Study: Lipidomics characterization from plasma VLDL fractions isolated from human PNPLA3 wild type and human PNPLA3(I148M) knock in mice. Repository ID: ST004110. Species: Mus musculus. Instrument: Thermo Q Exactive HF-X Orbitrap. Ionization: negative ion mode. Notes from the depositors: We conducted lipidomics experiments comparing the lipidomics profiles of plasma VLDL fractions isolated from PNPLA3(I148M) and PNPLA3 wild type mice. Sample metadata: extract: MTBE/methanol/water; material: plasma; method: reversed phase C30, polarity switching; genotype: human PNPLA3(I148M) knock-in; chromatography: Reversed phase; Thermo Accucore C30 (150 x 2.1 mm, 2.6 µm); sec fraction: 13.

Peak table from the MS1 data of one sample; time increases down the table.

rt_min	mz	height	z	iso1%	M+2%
23.53	458.3924	7.7e4	-	-	-
23.55	344.0911	1.1e5	-	-	-
23.55	371.1690	9.2e4	-	-	-
23.56	248.9375	1.8e5	-	-	-
23.56	362.8763	1.3e5	-	-	-
23.56	651.6307	1.0e5	-	-	-
23.56	300.9763	1.0e5	-	-	-
23.56	250.1604	9.2e4	-	-	-
23.56	394.9764	6.9e4	-	-	-
23.56	427.1564	6.1e4	-	-	-
23.58	414.1251	1.6e5	-	-	-
23.58	278.1111	1.4e5	-	-	-
23.58	400.1089	8.8e4	-	-	-
23.58	710.6500	8.4e4	-	-	-
23.59	454.4352	1.1e5	-	-	-
23.59	508.8944	1.0e5	-	-	-
23.59	244.1068	9.3e4	-	-	-
23.59	467.9485	8.7e4	-	-	-
23.59	505.9040	7.6e4	-	-	-
23.61	439.8893	1.1e5	-	-	-
23.61	212.9877	6.9e4	-	-	-
23.62	384.0840	1.3e5	-	-	-
23.62	213.0991	1.1e5	-	-	-
23.62	727.6006	8.0e4	-	-	-
23.63	286.1161	1.5e5	-	-	-
23.63	258.1214	8.7e4	-	-	-
23.65	681.6396	1.2e5	-	-	-
23.65	864.8470	1.1e5	-	-	-
23.65	793.6304	1.1e5	-	-	-
23.65	919.9059	1.1e5	-	-	-
23.65	714.6244	6.8e4	-	-	-
23.66	492.8565	9.8e4	-	-	-
23.66	524.5134	7.4e4	-	-	-
23.68	525.4717	1.0e5	-	-	-
23.69	838.9489	1.5e5	-	-	-
23.69	613.5658	1.3e5	-	-	-
23.69	315.1035	1.1e5	-	-	-
23.72	262.1238	1.2e5	-	-	-
23.72	383.3535	8.4e4	-	-	-
23.74	426.9512	1.3e5	-	-	-
23.74	221.1543	7.0e4	-	-	-
23.75	807.7811	1.9e5	-	-	-
23.75	250.9645	1.4e5	-	-	-
23.75	482.4669	1.1e5	-	-	-
23.75	836.8153	1.1e5	-	-	-
23.75	229.9374	1.0e5	-	-	-
23.75	331.1133	9.4e4	-	-	-
23.75	399.9602	9.2e4	-	-	-
23.75	490.8589	6.0e4	-	-	-
23.77	440.4195	1.1e5	-	-	-
23.77	249.2191	1.1e5	-	-	-
23.77	276.1036	1.0e5	-	-	-
23.77	736.5863	9.9e4	-	-	-
23.78	390.8709	9.6e4	-	-	-
23.78	585.5353	9.1e4	-	-	-
23.78	315.1426	8.9e4	-	-	-
23.80	485.1620	1.0e5	-	-	-
23.80	460.8923	7.9e4	-	-	-
23.81	466.9447	1.2e5	-	-	-
23.81	346.8723	1.2e5	-	-	-
23.81	344.0909	7.9e4	-	-	-
23.81	714.6243	7.4e4	-	-	-
23.82	468.4512	1.3e5	-	-	-
23.82	557.5032	1.3e5	-	-	-
23.82	241.0946	1.2e5	-	-	-
23.82	727.6011	1.0e5	-	-	-
23.82	595.5685	1.0e5	-	-	-
23.82	371.1686	7.7e4	-	-	-
23.84	253.0891	1.4e5	-	-	-
23.84	456.8982	1.3e5	-	-	-
23.84	249.1498	1.1e5	-	-	-
23.84	248.8288	1.1e5	-	-	-
23.84	249.1203	8.4e4	-	-	-
23.84	241.1445	7.2e4	-	-	-
23.84	677.6829	7.1e4	-	-	-
23.84	435.8943	6.4e4	-	-	-
23.85	556.8711	1.2e5	-	-	-
23.85	231.0485	1.0e5	-	-	-
23.85	606.8487	9.9e4	-	-	-
23.85	467.9482	9.1e4	-	-	-
23.85	333.9388	8.6e4	-	-	-
23.85	584.8408	7.5e4	-	-	-
23.87	224.9710	1.7e5	-	-	-
23.87	262.1239	1.2e5	-	-	-
23.87	292.0904	1.2e5	-	-	-
23.87	426.9853	1.1e5	-	-	-
23.87	383.3535	7.1e4	-	-	-
23.88	229.9160	1.2e5	-	-	-
23.88	314.1090	1.2e5	-	-	-
23.88	243.0604	1.2e5	-	-	-
23.88	458.8950	1.1e5	-	-	-
23.88	838.9483	1.0e5	-	-	-
23.88	294.9537	8.9e4	-	-	-
23.88	385.1345	8.3e4	-	-	-
23.90	250.9808	9.5e4	-	-	-
23.90	249.1172	9.0e4	-	-	-
23.90	572.8221	6.5e4	-	-	-
23.91	361.1488	8.3e4	-	-	-
23.91	277.1446	7.2e4	-	-	-
23.91	439.8891	6.9e4	-	-	-
23.93	498.7855	1.9e5	-	-	-
23.93	579.5730	1.0e5	-	-	-
23.94	329.1585	1.1e5	-	-	-
23.94	225.8971	1.1e5	-	-	-
23.94	626.5802	7.9e4	-	-	-
23.94	524.5130	7.5e4	-	-	-
23.96	594.9639	1.1e5	-	-	-
23.96	427.1565	1.0e5	-	-	-
23.97	557.5033	1.3e5	-	-	-
23.97	249.0232	1.2e5	-	-	-
23.97	202.9180	7.8e4	-	-	-
23.97	402.9847	7.6e4	-	-	-
23.98	737.5803	8.7e4	-	-	-
23.98	300.9759	8.1e4	-	-	-
23.98	235.9198	5.3e4	-	-	-
24.00	492.8567	8.0e4	-	-	-
24.01	385.9394	1.3e5	-	-	-
24.03	255.1098	9.1e4	-	-	-
24.03	229.9374	7.6e4	-	-	-
24.04	273.1207	1.4e5	-	-	-
24.04	440.4197	8.7e4	-	-	-
24.04	453.1365	7.5e4	-	-	-
24.04	212.9110	6.6e4	-	-	-
24.04	584.9057	5.7e4	-	-	-
24.06	371.1685	8.6e4	-	-	-
24.06	262.9897	8.1e4	-	-	-
24.06	227.0929	8.0e4	-	-	-
24.07	514.4548	1.8e5	-	-	-
24.07	315.0819	7.1e4	-	-	-
24.09	313.0467	1.5e5	-	-	-
24.09	585.5358	8.7e4	-	-	-
24.09	265.1479	8.1e4	-	-	-
24.09	246.9776	7.0e4	-	-	-
24.09	361.1486	6.9e4	-	-	-
24.10	253.0892	9.9e4	-	-	-
24.10	521.9150	9.3e4	-	-	-
24.10	623.5993	8.8e4	-	-	-
24.10	246.1213	7.3e4	-	-	-
24.12	468.4511	1.1e5	-	-	-
24.12	294.9535	9.4e4	-	-	-
24.12	249.0123	9.2e4	-	-	-
24.12	227.1152	8.1e4	-	-	-
24.13	236.9300	1.4e5	-	-	-
24.13	808.7845	1.2e5	-	-	-
24.13	490.8595	8.6e4	-	-	-
24.13	548.8830	7.9e4	-	-	-
24.13	317.9654	7.4e4	-	-	-
24.14	542.8555	1.1e5	-	-	-
24.14	331.1129	9.9e4	-	-	-
24.14	300.9761	9.0e4	-	-	-
24.16	762.6027	2.0e5	-	-	-
24.16	248.9383	2.0e5	-	-	-
24.16	428.1018	1.2e5	-	-	-
24.16	249.1499	1.2e5	-	-	-
24.16	426.9854	1.1e5	-	-	-
24.16	567.5372	1.1e5	-	-	-
24.16	485.1632	8.8e4	-	-	-
24.16	239.1295	8.0e4	-	-	-
24.17	838.9493	1.2e5	-	-	-
24.17	250.1605	1.0e5	-	-	-
24.17	466.9450	1.0e5	-	-	-
24.17	444.9734	8.9e4	-	-	-
24.17	613.5672	7.5e4	-	-	-
24.17	486.9523	7.0e4	-	-	-
24.17	237.0876	6.6e4	-	-	-
24.20	458.8951	1.3e5	-	-	-
24.20	348.8702	9.8e4	-	-	-
24.20	626.5805	9.5e4	-	-	-
24.20	267.0104	8.7e4	-	-	-
24.20	208.0727	7.7e4	-	-	-
24.22	510.8824	1.2e5	-	-	-
24.23	780.7529	1.7e5	-	-	-
24.23	892.8782	1.1e5	-	-	-
24.23	250.9808	1.1e5	-	-	-
24.23	435.8947	8.4e4	-	-	-
24.23	205.0519	6.0e4	-	-	-
24.25	536.8643	1.7e5	-	-	-
24.25	864.8463	1.5e5	-	-	-
24.25	230.0415	1.1e5	-	-	-
24.25	399.9598	7.2e4	-	-	-
24.26	294.1796	1.4e5	-	-	-
24.26	836.8153	9.7e4	-	-	-
24.26	426.4045	7.8e4	-	-	-
24.28	346.8724	1.7e5	-	-	-
24.28	317.9658	9.8e4	-	-	-
24.28	427.1565	9.3e4	-	-	-
24.29	467.9482	1.1e5	-	-	-
24.31	257.1256	1.2e5	-	-	-
24.31	579.5734	9.3e4	-	-	-
24.32	498.7851	1.3e5	-	-	-
24.32	585.5344	1.1e5	-	-	-
24.32	308.9163	1.0e5	-	-	-
24.32	383.3536	9.0e4	-	-	-
24.32	208.0495	7.7e4	-	-	-
24.32	213.0990	7.1e4	-	-	-
24.33	556.8713	9.5e4	-	-	-
24.33	439.8895	8.9e4	-	-	-
24.33	225.8971	8.4e4	-	-	-
24.33	504.8794	7.3e4	-	-	-
24.35	798.6075	1.4e5	-	-	-
24.35	653.6090	1.3e5	-	-	-
24.35	710.6499	1.1e5	-	-	-
24.35	458.3927	1.1e5	-	-	-
24.35	286.1164	1.0e5	-	-	-
24.35	249.0231	9.7e4	-	-	-
24.35	200.9192	8.9e4	-	-	-
24.35	490.8591	7.5e4	-	-	-
24.36	471.4048	1.9e5	-	-	-
24.36	394.9768	5.5e4	-	-	-
24.38	385.9395	1.1e5	-	-	-
24.38	621.6203	1.0e5	-	-	-
24.38	727.6018	8.1e4	-	-	-
24.39	300.9760	1.0e5	-	-	-
24.39	314.1091	1.0e5	-	-	-
24.39	365.1350	8.6e4	-	-	-
24.39	250.9645	7.6e4	-	-	-
24.39	229.1086	7.5e4	-	-	-
24.39	646.8574	6.5e4	-	-	-
24.41	736.5855	9.3e4	-	-	-
24.41	510.4977	8.0e4	-	-	-
24.41	208.0725	7.7e4	-	-	-
24.42	249.0092	1.6e5	-	-	-
24.42	269.1401	1.1e5	-	-	-
24.42	651.6313	8.7e4	-	-	-
24.42	1011.8713	6.8e4	-	-	-
24.44	542.4865	1.8e5	-	-	-
24.44	544.9674	1.2e5	-	-	-
24.44	304.1267	9.7e4	-	-	-
24.44	385.1347	8.3e4	-	-	-
24.44	342.0535	7.7e4	-	-	-
24.45	428.1017	1.1e5	-	-	-
24.45	492.8563	1.1e5	-	-	-
24.45	456.8979	9.2e4	-	-	-
24.45	237.0876	7.9e4	-	-	-
24.45	572.8874	6.8e4	-	-	-
24.47	454.4358	1.1e5	-	-	-
24.47	719.5874	1.1e5	-	-	-
24.47	247.7948	9.5e4	-	-	-
24.47	506.8728	9.4e4	-	-	-
24.47	249.1198	8.7e4	-	-	-
24.47	258.1214	8.7e4	-	-	-
24.47	246.1212	8.4e4	-	-	-
24.48	375.1644	1.1e5	-	-	-
24.50	276.1037	1.0e5	-	-	-
24.51	248.7307	1.5e5	-	-	-
24.51	390.8710	8.3e4	-	-	-
24.53	486.9522	8.8e4	-	-	-
24.53	341.1086	8.0e4	-	-	-
24.53	303.1320	8.0e4	-	-	-
24.53	361.1486	7.4e4	-	-	-
24.53	578.8703	6.9e4	-	-	-
24.56	257.9396	1.3e5	-	-	-
24.56	229.9160	1.1e5	-	-	-
24.56	458.3925	1.0e5	-	-	-
24.56	249.1169	9.4e4	-	-	-
24.56	568.8914	9.3e4	-	-	-
24.56	267.0107	8.2e4	-	-	-
24.57	510.8828	1.2e5	-	-	-
24.57	315.1035	1.0e5	-	-	-
24.57	497.4401	9.5e4	-	-	-
24.58	386.1302	1.3e5	-	-	-
24.60	835.8124	1.8e5	-	-	-
24.60	579.5734	1.1e5	-	-	-
24.60	244.1068	9.8e4	-	-	-
24.60	808.7847	8.2e4	-	-	-
24.60	621.6205	7.7e4	-	-	-
24.62	567.5381	1.1e5	-	-	-
24.62	427.1568	1.1e5	-	-	-
24.62	586.8383	1.1e5	-	-	-
24.63	385.9394	1.1e5	-	-	-
24.63	378.9188	9.7e4	-	-	-
24.63	727.6015	7.3e4	-	-	-
24.63	399.1504	7.0e4	-	-	-
24.64	253.0891	1.5e5	-	-	-
24.64	486.4237	1.4e5	-	-	-
24.64	838.9487	1.1e5	-	-	-
24.64	539.5057	1.0e5	-	-	-
24.64	221.1544	9.6e4	-	-	-
24.64	225.8972	8.8e4	-	-	-
24.64	595.5686	8.1e4	-	-	-
24.66	317.0824	1.9e5	-	-	-
24.66	814.6022	1.9e5	-	-	-
24.66	852.9645	1.2e5	-	-	-
24.66	864.8463	1.1e5	-	-	-
24.66	585.5351	8.6e4	-	-	-
24.67	212.9790	2.2e5	-	-	-
24.67	598.5489	1.1e5	-	-	-
24.67	315.0820	1.0e5	-	-	-
24.67	294.9537	9.6e4	-	-	-
24.67	385.1348	8.5e4	-	-	-
24.67	201.1131	7.0e4	-	-	-
24.69	224.9743	2.0e5	-	-	-
24.69	439.8890	9.1e4	-	-	-
24.70	570.5173	1.2e5	-	-	-
24.70	626.5807	9.8e4	-	-	-
24.70	482.4668	9.7e4	-	-	-
24.70	548.8830	9.1e4	-	-	-
24.70	390.8708	8.4e4	-	-	-
24.70	219.1094	7.9e4	-	-	-
24.70	259.1052	7.4e4	-	-	-
24.72	273.1208	1.5e5	-	-	-
24.72	313.0467	1.3e5	-	-	-
24.72	346.8721	1.3e5	-	-	-
24.72	213.0992	9.5e4	-	-	-
24.73	257.9396	1.3e5	-	-	-
24.73	544.9671	1.3e5	-	-	-
24.73	264.9345	1.1e5	-	-	-
24.73	236.9300	1.1e5	-	-	-
24.73	358.0872	1.0e5	-	-	-
24.73	325.0340	9.2e4	-	-	-
24.73	212.9879	6.6e4	-	-	-
24.75	919.9073	1.1e5	-	-	-
24.75	456.8986	1.1e5	-	-	-
24.75	454.4358	1.0e5	-	-	-
24.75	341.1085	8.8e4	-	-	-
24.76	362.8763	1.6e5	-	-	-
24.76	294.1795	1.3e5	-	-	-
24.76	426.9853	1.2e5	-	-	-
24.76	457.1673	8.5e4	-	-	-
24.78	428.1019	1.2e5	-	-	-
24.79	229.9374	7.4e4	-	-	-
24.80	588.8357	8.6e4	-	-	-
24.80	719.5876	7.5e4	-	-	-
24.82	300.0817	1.3e5	-	-	-
24.82	524.5136	9.9e4	-	-	-
24.82	506.8727	9.3e4	-	-	-
24.82	496.4832	7.5e4	-	-	-
24.83	551.5420	1.4e5	-	-	-
24.83	249.1197	1.0e5	-	-	-
24.83	585.5356	9.9e4	-	-	-
24.83	427.1566	9.4e4	-	-	-
24.83	539.5057	9.1e4	-	-	-
24.83	221.1541	6.0e4	-	-	-
24.85	384.0837	1.1e5	-	-	-
24.85	594.9641	1.1e5	-	-	-
24.85	714.6247	8.5e4	-	-	-
24.86	229.9160	1.2e5	-	-	-
24.86	525.4714	1.1e5	-	-	-
24.86	486.9527	9.9e4	-	-	-
24.86	378.9187	9.8e4	-	-	-
24.86	265.1478	9.7e4	-	-	-
24.86	399.9602	8.9e4	-	-	-
24.88	836.8154	1.0e5	-	-	-
24.88	371.1688	1.0e5	-	-	-
24.88	300.9764	9.0e4	-	-	-
24.89	570.8906	1.3e5	-	-	-
24.89	653.6090	1.1e5	-	-	-
24.89	314.1093	1.1e5	-	-	-
24.89	579.5733	9.7e4	-	-	-
24.89	257.1256	8.7e4	-	-	-
24.89	542.8559	8.4e4	-	-	-
24.91	557.8346	1.5e5	-	-	-
24.91	466.9449	1.0e5	-	-	-
24.91	586.8382	9.2e4	-	-	-
24.91	864.8463	8.0e4	-	-	-
24.91	852.9664	7.4e4	-	-	-
24.92	442.8949	1.2e5	-	-	-
24.92	269.1402	1.0e5	-	-	-
24.92	362.9416	9.1e4	-	-	-
24.92	494.9709	8.8e4	-	-	-
24.94	736.5862	1.3e5	-	-	-
24.94	522.9111	1.0e5	-	-	-
24.94	361.1487	7.6e4	-	-	-
24.97	301.5254	8.7e4	-	-	-
24.97	439.8891	8.6e4	-	-	-
24.97	510.8823	8.6e4	-	-	-
24.97	286.1164	7.9e4	-	-	-
24.98	262.0752	1.4e5	-	-	-
24.98	225.8971	1.2e5	-	-	-
24.98	458.8952	1.2e5	-	-	-
24.98	317.9657	9.0e4	-	-	-
24.98	453.1363	8.3e4	-	-	-
24.98	212.9106	6.9e4	-	-	-
25.01	593.5891	1.2e5	-	-	-
25.01	267.0105	1.1e5	-	-	-
25.01	793.6297	8.9e4	-	-	-
25.01	334.9975	8.3e4	-	-	-
25.01	255.1099	7.7e4	-	-	-
25.02	264.9346	1.3e5	-	-	-
25.02	454.4357	1.1e5	-	-	-
25.04	248.7309	1.3e5	-	-	-
25.04	313.0465	1.1e5	-	-	-
25.04	250.1601	8.1e4	-	-	-
25.05	311.1693	1.9e5	-	-	-
25.05	508.8944	7.9e4	-	-	-
25.07	262.9898	1.3e5	-	-	-
25.07	248.8285	1.3e5	-	-	-
25.07	588.8355	1.2e5	-	-	-
25.07	247.0942	1.2e5	-	-	-
25.07	249.2136	9.9e4	-	-	-
25.07	578.8706	9.0e4	-	-	-
25.07	383.3536	8.9e4	-	-	-
25.08	468.4512	1.5e5	-	-	-
25.08	702.5887	1.4e5	-	-	-
25.08	836.8153	1.1e5	-	-	-
25.08	221.1543	1.1e5	-	-	-
25.08	613.5671	9.3e4	-	-	-
25.08	258.1214	8.3e4	-	-	-
25.10	507.2077	1.9e5	-	-	-
25.10	249.1499	1.3e5	-	-	-
